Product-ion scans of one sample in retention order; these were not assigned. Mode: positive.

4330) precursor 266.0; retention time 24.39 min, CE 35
	249.1		100

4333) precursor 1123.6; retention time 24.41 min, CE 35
	898.6		2
	994.6		6
	995.6		4
	1037.6		4
	1038.6		3
	1065.6		100
	1066.6		58
	1067.6		18
	1095.6		3
	1105.7		24
	1106.7		16
	1107.7		5

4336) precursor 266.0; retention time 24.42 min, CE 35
	249.0		100

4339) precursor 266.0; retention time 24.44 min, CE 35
	249.1		100

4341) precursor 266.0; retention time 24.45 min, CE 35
	249.0		100

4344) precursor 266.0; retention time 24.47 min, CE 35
	249.0		100

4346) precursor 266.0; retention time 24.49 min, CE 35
	249.1		100

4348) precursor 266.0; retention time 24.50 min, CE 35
	249.1		100

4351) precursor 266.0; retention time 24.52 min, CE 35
	249.1		100

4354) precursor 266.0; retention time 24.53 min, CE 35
	249.1		100

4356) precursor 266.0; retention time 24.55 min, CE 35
	249.1		100

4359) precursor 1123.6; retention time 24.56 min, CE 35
	863.5		3
	994.6		7
	995.6		5
	1037.7		4
	1038.6		3
	1065.6		100
	1066.6		61
	1067.7		21
	1095.6		4
	1096.7		3
	1105.7		25
	1106.7		14
	1107.6		5

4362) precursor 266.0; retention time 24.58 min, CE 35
	249.1		100

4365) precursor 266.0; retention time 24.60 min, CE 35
	249.0		100

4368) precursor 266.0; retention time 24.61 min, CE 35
	249.0		100

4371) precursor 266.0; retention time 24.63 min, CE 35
	249.1		100

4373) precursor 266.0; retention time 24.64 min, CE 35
	249.1		100

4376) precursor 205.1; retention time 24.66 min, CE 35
	188.1		100
	189.1		11

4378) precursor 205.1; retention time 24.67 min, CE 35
	188.1		100
	189.2		12

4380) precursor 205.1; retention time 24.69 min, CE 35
	188.1		100
	189.1		10

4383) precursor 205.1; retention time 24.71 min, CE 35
	188.1		100
	189.2		11

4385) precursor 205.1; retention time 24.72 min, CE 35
	188.1		100
	189.1		10

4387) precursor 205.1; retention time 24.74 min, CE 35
	188.1		100
	189.1		12

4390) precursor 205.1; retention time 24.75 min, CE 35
	188.1		100
	189.2		13

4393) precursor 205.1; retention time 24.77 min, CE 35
	188.1		100
	189.1		11

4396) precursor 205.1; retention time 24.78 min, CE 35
	188.1		100
	189.2		11

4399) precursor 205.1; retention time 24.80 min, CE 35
	188.1		100
	189.1		10

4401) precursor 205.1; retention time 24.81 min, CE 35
	188.1		100
	189.2		11

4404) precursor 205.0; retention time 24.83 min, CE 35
	188.1		100
	189.1		10

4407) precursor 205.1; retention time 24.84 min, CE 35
	188.1		100
	189.2		11

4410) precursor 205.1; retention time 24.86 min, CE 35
	188.1		100
	189.1		11

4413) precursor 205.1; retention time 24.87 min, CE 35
	188.1		100
	189.1		11

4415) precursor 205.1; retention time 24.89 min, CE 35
	188.0		100
	189.0		12

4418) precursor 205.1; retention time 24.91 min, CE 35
	188.1		100
	189.1		11

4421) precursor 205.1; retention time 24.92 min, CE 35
	188.1		100
	189.1		8

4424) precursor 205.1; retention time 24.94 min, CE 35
	188.1		100
	189.1		11

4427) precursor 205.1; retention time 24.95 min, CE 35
	188.1		100
	189.1		11

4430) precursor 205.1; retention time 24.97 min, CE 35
	188.1		100
	189.1		11

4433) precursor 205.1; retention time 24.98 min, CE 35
	188.1		100
	189.2		10

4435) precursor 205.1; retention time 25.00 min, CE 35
	188.0		100
	189.1		11

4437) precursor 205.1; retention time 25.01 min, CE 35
	188.1		100
	189.1		10

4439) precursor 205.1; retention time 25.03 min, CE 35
	188.1		100
	189.1		11

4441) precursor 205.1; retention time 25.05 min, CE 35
	188.1		100
	189.2		11

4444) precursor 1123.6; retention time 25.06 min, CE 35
	863.5		3
	898.5		2
	994.6		9
	995.5		5
	1037.6		4
	1038.6		3
	1065.6		100
	1066.6		60
	1067.6		19
	1095.6		3
	1096.7		2
	1105.6		22
	1106.7		15
	1107.8		5

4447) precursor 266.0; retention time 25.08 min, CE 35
	249.0		100

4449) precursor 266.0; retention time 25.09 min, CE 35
	249.1		100

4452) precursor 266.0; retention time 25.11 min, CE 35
	249.0		100

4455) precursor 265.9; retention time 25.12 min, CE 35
	249.0		100

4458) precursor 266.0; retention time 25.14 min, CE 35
	249.0		100

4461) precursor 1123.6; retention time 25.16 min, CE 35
	863.5		2
	994.6		8
	995.6		5
	1037.6		4
	1038.7		2
	1065.6		100
	1066.6		61
	1067.6		21
	1095.6		3
	1105.6		25
	1106.7		15
	1107.7		4

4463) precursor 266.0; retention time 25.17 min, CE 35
	249.1		100

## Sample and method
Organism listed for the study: Lotus japonicus
Instrument: LTQ-FT (Thermo Fisher Scientific)
Sample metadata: organism: Lotus japonicus; ecotype: B-129; tissue: stem
Study: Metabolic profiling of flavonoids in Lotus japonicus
